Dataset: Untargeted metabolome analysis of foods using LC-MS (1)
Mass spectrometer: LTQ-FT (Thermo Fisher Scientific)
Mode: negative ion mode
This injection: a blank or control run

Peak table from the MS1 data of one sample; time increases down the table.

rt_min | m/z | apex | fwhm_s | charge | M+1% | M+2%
46.30 | 613.804 | 1.6e3 | 36 | - | - | -
46.30 | 690.529 | 1.5e3 | 31 | - | - | -
46.30 | 920.699 | 5.9e2 | 16 | - | - | -
46.30 | 1104.829 | 5.3e2 | 29 | - | - | -
46.34 | 789.174 | 1.1e3 | 31 | - | - | -
46.34 | 552.425 | 1.0e3 | 31 | - | - | -
46.34 | 424.944 | 8.7e2 | 13 | - | - | -
46.34 | 394.592 | 8.1e2 | 20 | - | - | -
46.42 | 552.433 | 1.1e3 | 21 | - | - | -
46.51 | 613.816 | 1.6e3 | 13 | - | - | -
46.51 | 690.542 | 1.5e3 | 18 | - | - | -
46.51 | 424.953 | 8.8e2 | 13 | - | - | -
46.56 | 613.807 | 1.2e3 | 14 | - | - | -
46.56 | 552.425 | 7.7e2 | 9 | - | - | -
46.65 | 613.776 | 1.4e3 | 40 | - | - | -
46.65 | 552.408 | 8.0e2 | 56 | - | - | -
46.65 | 424.931 | 6.2e2 | 27 | - | - | -
46.69 | 424.927 | 7.5e2 | 26 | - | - | -
46.74 | 552.402 | 7.8e2 | 18 | - | - | -
46.74 | 394.575 | 6.9e2 | 29 | - | - | -
46.78 | 613.760 | 1.2e3 | 21 | - | - | -
46.78 | 690.484 | 1.2e3 | 18 | - | - | -
46.78 | 789.120 | 9.8e2 | 27 | - | - | -
46.78 | 263.132 | 9.3e2 | 27 | - | - | -
46.78 | 552.387 | 7.2e2 | 11 | - | - | -
46.78 | 424.920 | 5.9e2 | 24 | - | - | -
46.78 | 394.564 | 5.4e2 | 19 | - | - | -
46.91 | 690.494 | 1.5e3 | 46 | - | - | -
46.91 | 789.133 | 1.1e3 | 41 | - | - | -
46.91 | 552.397 | 9.8e2 | 36 | - | - | -
46.91 | 460.330 | 5.2e2 | 10 | - | - | -
46.95 | 394.586 | 7.5e2 | 71 | - | - | -
46.95 | 502.198 | 5.5e2 | 98 | - | - | -
47.06 | 394.579 | 6.7e2 | 32 | - | - | -
47.06 | 261.116 | 6.0e2 | 40 | - | - | -
47.09 | 690.532 | 1.5e3 | 17 | - | - | -
47.09 | 424.946 | 8.9e2 | 14 | - | - | -
47.19 | 690.509 | 1.4e3 | 16 | - | - | -
47.19 | 424.937 | 7.6e2 | 79 | - | - | -
47.19 | 1380.985 | 7.3e2 | 32 | - | - | -
47.19 | 502.191 | 6.1e2 | 19 | - | - | -
47.19 | 1104.801 | 5.8e2 | 35 | - | - | -
47.19 | 219.106 | 5.6e2 | 27 | - | - | -
47.24 | 789.152 | 1.1e3 | 59 | - | - | -
47.24 | 460.346 | 5.6e2 | 51 | - | - | -
47.28 | 613.799 | 1.4e3 | 22 | - | - | -
47.28 | 424.939 | 7.6e2 | 19 | - | - | -
47.37 | 552.422 | 7.5e2 | 24 | - | - | -
47.45 | 789.183 | 1.1e3 | 20 | - | - | -
47.45 | 1381.036 | 8.0e2 | 33 | - | - | -
47.45 | 502.211 | 5.5e2 | 43 | - | - | -
47.51 | 690.539 | 1.4e3 | 22 | - | - | -
47.55 | 394.603 | 7.2e2 | 25 | - | - | -
47.55 | 424.958 | 7.0e2 | 11 | - | - | -
47.55 | 552.439 | 6.7e2 | 30 | - | - | -
47.59 | 552.432 | 9.6e2 | 59 | - | - | -
47.64 | 424.949 | 8.0e2 | 30 | - | - | -
47.74 | 613.830 | 1.4e3 | 11 | - | - | -
47.74 | 789.204 | 1.1e3 | 16 | - | - | -
47.74 | 552.447 | 1.1e3 | 20 | - | - | -
47.74 | 424.963 | 7.7e2 | 8 | - | - | -
47.74 | 502.227 | 5.9e2 | 20 | - | - | -
47.87 | 394.591 | 6.9e2 | 34 | - | - | -
47.91 | 690.521 | 1.4e3 | 16 | - | - | -
47.91 | 613.800 | 1.3e3 | 24 | - | - | -
47.91 | 552.422 | 9.2e2 | 34 | - | - | -
47.91 | 394.586 | 7.3e2 | 19 | - | - | -
47.91 | 460.354 | 5.4e2 | 22 | - | - | -
47.95 | 219.106 | 6.2e2 | 79 | - | - | -
47.99 | 690.509 | 1.3e3 | 16 | - | - | -
47.99 | 789.151 | 9.4e2 | 17 | - | - | -
48.04 | 424.950 | 8.2e2 | 37 | - | - | -
48.09 | 613.788 | 1.4e3 | 11 | - | - | -
48.09 | 394.581 | 6.3e2 | 17 | - | - | -
48.14 | 1065.996 | 6.0e2 | 31 | - | - | -
48.14 | 502.207 | 5.9e2 | 29 | - | - | -
48.23 | 690.549 | 1.7e3 | 15 | - | - | -
48.23 | 613.825 | 1.6e3 | 28 | - | - | -
48.23 | 789.195 | 1.2e3 | 27 | - | - | -
48.23 | 424.957 | 9.0e2 | 52 | - | - | -
48.23 | 460.368 | 6.7e2 | 44 | - | - | -
48.23 | 1104.863 | 6.5e2 | 24 | - | - | -
48.23 | 502.223 | 5.8e2 | 20 | - | - | -
48.35 | 920.727 | 6.3e2 | 31 | - | - | -
48.39 | 690.553 | 1.5e3 | 10 | - | - | -
48.39 | 613.833 | 1.0e3 | 20 | - | - | -
48.39 | 1381.065 | 8.4e2 | 30 | - | - | -
48.50 | 690.525 | 1.1e3 | 20 | - | - | -
48.64 | 690.518 | 1.5e3 | 20 | - | - | -
48.64 | 552.419 | 1.1e3 | 20 | - | - | -
48.64 | 424.940 | 9.3e2 | 20 | - | - | -
48.64 | 394.586 | 8.4e2 | 29 | - | - | -
48.64 | 1104.820 | 5.3e2 | 37 | - | - | -
48.69 | 690.536 | 1.9e3 | 34 | - | - | -
48.69 | 789.179 | 1.2e3 | 32 | - | - | -
48.69 | 552.435 | 1.1e3 | 30 | - | - | -
48.69 | 424.950 | 8.8e2 | 27 | - | - | -
48.69 | 394.600 | 8.5e2 | 32 | - | - | -
48.69 | 518.466 | 8.3e2 | 854 | - | - | -
48.69 | 845.086 | 7.4e2 | 1340 | - | - | -
48.69 | 920.714 | 7.3e2 | 25 | - | - | -
48.69 | 502.213 | 5.8e2 | 87 | - | - | -
48.72 | 613.800 | 1.7e3 | 22 | - | - | -
48.72 | 789.163 | 1.1e3 | 30 | - | - | -
48.72 | 460.350 | 6.6e2 | 24 | - | - | -
48.76 | 394.593 | 6.1e2 | 37 | - | - | -
48.76 | 502.200 | 5.7e2 | 19 | - | - | -
48.84 | 219.106 | 1.4e3 | 27 | - | - | -
48.84 | 1104.838 | 6.1e2 | 32 | - | - | -
49.00 | 690.549 | 1.7e3 | 19 | - | - | -
49.00 | 552.441 | 1.1e3 | 57 | - | - | -
49.00 | 394.604 | 7.8e2 | 15 | - | - | -
49.00 | 502.222 | 6.5e2 | 50 | - | - | -
49.04 | 1381.062 | 9.3e2 | 32 | - | - | -
49.04 | 1104.860 | 6.0e2 | 32 | - | - | -
49.09 | 219.106 | 1.9e3 | 20 | 1 | 15 | -
49.09 | 690.568 | 1.7e3 | 18 | - | - | -
49.09 | 789.217 | 1.2e3 | 30 | - | - | -
49.09 | 552.454 | 1.0e3 | 28 | - | - | -
49.09 | 424.967 | 8.3e2 | 18 | - | - | -
49.09 | 394.613 | 8.2e2 | 25 | - | - | -
49.09 | 460.380 | 7.2e2 | 23 | - | - | -
49.09 | 502.234 | 6.9e2 | 20 | - | - | -
49.12 | 789.200 | 1.2e3 | 28 | - | - | -
49.17 | 613.824 | 1.6e3 | 34 | - | - | -
49.17 | 690.553 | 1.5e3 | 13 | - | - | -
49.17 | 424.960 | 8.2e2 | 30 | - | - | -
49.17 | 394.606 | 7.5e2 | 23 | - | - | -
49.17 | 920.724 | 7.3e2 | 33 | - | - | -
49.17 | 460.373 | 5.8e2 | 28 | - | - | -
49.22 | 613.841 | 9.0e2 | 15 | - | - | -
49.22 | 690.584 | 8.4e2 | 15 | - | - | -
49.22 | 613.854 | 7.5e2 | 15 | - | - | -
49.22 | 406.902 | 6.2e2 | 60 | - | - | -
49.22 | 552.470 | 6.1e2 | 13 | - | - | -
49.34 | 394.597 | 7.9e2 | 23 | - | - | -
49.38 | 690.502 | 1.1e3 | 11 | - | - | -
49.43 | 613.819 | 1.0e3 | 28 | - | - | -
49.43 | 424.955 | 6.3e2 | 15 | - | - | -
49.47 | 613.810 | 1.4e3 | 36 | - | - | -
49.51 | 394.592 | 7.1e2 | 24 | - | - | -
49.55 | 613.793 | 1.3e3 | 29 | - | - | -
49.55 | 552.410 | 8.2e2 | 21 | - | - | -
49.59 | 789.163 | 8.7e2 | 23 | - | - | -
49.72 | 690.487 | 1.5e3 | 19 | - | - | -
49.72 | 613.767 | 1.3e3 | 21 | - | - | -
49.72 | 789.125 | 8.9e2 | 19 | - | - | -
49.78 | 690.536 | 1.4e3 | 38 | - | - | -
49.78 | 789.178 | 1.1e3 | 44 | - | - | -
49.78 | 920.703 | 6.4e2 | 40 | - | - | -
49.82 | 552.397 | 5.4e2 | 24 | - | - | -
49.90 | 552.420 | 1.2e3 | 32 | - | - | -
49.90 | 406.902 | 8.0e2 | 34 | - | - | -
49.96 | 690.509 | 1.9e3 | 16 | - | - | -
49.96 | 613.787 | 1.8e3 | 16 | - | - | -
49.96 | 789.150 | 1.3e3 | 13 | - | - | -
49.96 | 424.933 | 1.0e3 | 33 | - | - | -
49.96 | 1380.980 | 9.7e2 | 13 | - | - | -
49.96 | 518.466 | 9.4e2 | 476 | - | - | -
49.96 | 394.581 | 9.3e2 | 14 | - | - | -
49.96 | 460.344 | 7.1e2 | 30 | - | - | -
49.96 | 1104.802 | 6.3e2 | 44 | - | - | -
49.96 | 482.104 | 6.1e2 | 2206 | - | - | -
50.00 | 1354.016 | 6.3e2 | 33 | - | - | -
50.05 | 613.798 | 1.6e3 | 54 | - | - | -
50.05 | 789.163 | 1.1e3 | 26 | - | - | -
50.05 | 920.685 | 6.4e2 | 47 | - | - | -
50.05 | 613.815 | 5.3e2 | 19 | - | - | -
50.09 | 690.519 | 1.6e3 | 31 | - | - | -
50.09 | 552.421 | 1.1e3 | 31 | - | - | -
50.09 | 502.202 | 6.4e2 | 41 | - | - | -
50.14 | 460.352 | 6.2e2 | 43 | - | - | -
50.18 | 613.777 | 9.3e2 | 44 | - | - | -
50.18 | 690.495 | 8.5e2 | 22 | - | - | -
50.18 | 424.929 | 5.2e2 | 34 | - | - | -
50.22 | 424.940 | 9.2e2 | 36 | - | - | -
50.29 | 552.413 | 1.1e3 | 14 | - | - | -
50.29 | 394.585 | 7.9e2 | 17 | - | - | -
50.41 | 613.820 | 1.7e3 | 21 | - | - | -
50.41 | 552.439 | 1.2e3 | 21 | - | - | -
50.41 | 460.365 | 6.9e2 | 11 | - | - | -
50.41 | 502.216 | 6.8e2 | 15 | - | - | -
50.45 | 613.833 | 1.5e3 | 11 | - | - | -
50.45 | 789.210 | 1.2e3 | 15 | - | - | -
50.45 | 552.450 | 1.1e3 | 13 | - | - | -
50.45 | 424.963 | 7.9e2 | 13 | - | - | -
50.45 | 502.228 | 5.6e2 | 13 | - | - | -
50.49 | 1381.057 | 9.0e2 | 21 | - | - | -
50.49 | 424.951 | 6.6e2 | 26 | - | - | -
50.55 | 789.191 | 1.2e3 | 26 | - | - | -
50.59 | 424.956 | 9.8e2 | 21 | - | - | -
50.68 | 613.803 | 1.6e3 | 7 | - | - | -
50.68 | 920.688 | 6.8e2 | 34 | - | - | -
50.72 | 690.521 | 1.6e3 | 10 | - | - | -
50.72 | 613.796 | 1.4e3 | 10 | - | - | -
50.72 | 789.166 | 1.1e3 | 18 | - | - | -
50.72 | 1104.819 | 6.6e2 | 16 | - | - | -
50.72 | 406.902 | 6.5e2 | 31 | - | - | -
50.76 | 424.927 | 7.0e2 | 28 | - | - | -
50.76 | 394.583 | 6.2e2 | 19 | - | - | -
